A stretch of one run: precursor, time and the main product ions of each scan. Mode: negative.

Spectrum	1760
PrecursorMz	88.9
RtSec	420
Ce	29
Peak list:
58.9(0.01); 70.9(0.01); 75.9(0.01); 88.7(1.00)

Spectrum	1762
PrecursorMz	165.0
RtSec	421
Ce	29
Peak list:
73.7(0.20); 74.7(0.24); 75.8(0.10); 101.1(0.12); 101.8(1.00); 103.0(0.23); 117.8(0.10); 118.8(0.08)
119.8(0.08); 120.9(0.19); 131.6(0.09); 132.9(0.29); 135.0(0.14); 135.8(0.24); 136.8(0.82); 146.9(0.31)
148.9(0.40); 164.9(0.22)

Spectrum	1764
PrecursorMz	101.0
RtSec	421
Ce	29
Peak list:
70.9(0.01); 72.9(0.01); 81.8(0.03); 100.8(1.00)

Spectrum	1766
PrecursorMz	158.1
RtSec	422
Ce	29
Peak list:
110.9(0.01); 113.0(0.03); 115.0(0.01); 129.0(0.01); 138.9(0.02); 157.9(1.00)

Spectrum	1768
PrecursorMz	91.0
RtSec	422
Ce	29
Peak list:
88.7(0.02); 90.8(1.00)

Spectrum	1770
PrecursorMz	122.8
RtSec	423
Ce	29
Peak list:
58.9(0.04); 59.7(0.02); 77.8(0.10); 88.9(0.01); 93.8(0.05); 103.9(0.06); 104.9(0.03); 122.9(1.00)

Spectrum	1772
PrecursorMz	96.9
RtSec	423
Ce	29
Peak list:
52.7(0.03); 96.7(1.00)

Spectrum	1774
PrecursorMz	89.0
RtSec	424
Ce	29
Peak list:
87.9(0.09); 88.7(1.00)

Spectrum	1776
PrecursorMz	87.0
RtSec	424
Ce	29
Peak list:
85.9(0.13); 86.8(1.00)

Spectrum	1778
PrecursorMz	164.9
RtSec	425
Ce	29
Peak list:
73.8(0.15); 74.8(0.29); 75.7(0.09); 92.0(0.08); 101.0(0.20); 101.9(0.93); 102.9(0.23); 119.0(0.08)
120.0(0.09); 121.0(0.44); 131.8(0.11); 132.8(0.22); 135.7(0.33); 136.9(1.00); 147.0(0.59); 148.0(0.10)
148.9(0.45); 165.0(0.37)

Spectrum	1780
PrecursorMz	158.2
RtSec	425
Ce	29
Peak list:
113.0(0.02); 114.0(0.01); 114.9(0.01); 128.9(0.01); 138.9(0.03); 158.0(1.00)

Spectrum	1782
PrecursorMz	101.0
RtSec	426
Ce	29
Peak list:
72.8(0.01); 81.8(0.02); 100.9(1.00)

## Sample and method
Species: Nicotiana tabacum
Preparation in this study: Lyophilized leaf (6 mg) extracted in methanol with recovery standards on a MicroLab STAR system; split for LC and GC. LC-MS on Thermo LTQ in positive and negative ion modes.
Sample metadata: method: LC-MS negative ion mode, Thermo LTQ; strain: White Burley; material: leaf
Data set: M-CMV infected Nicotiana tabacum
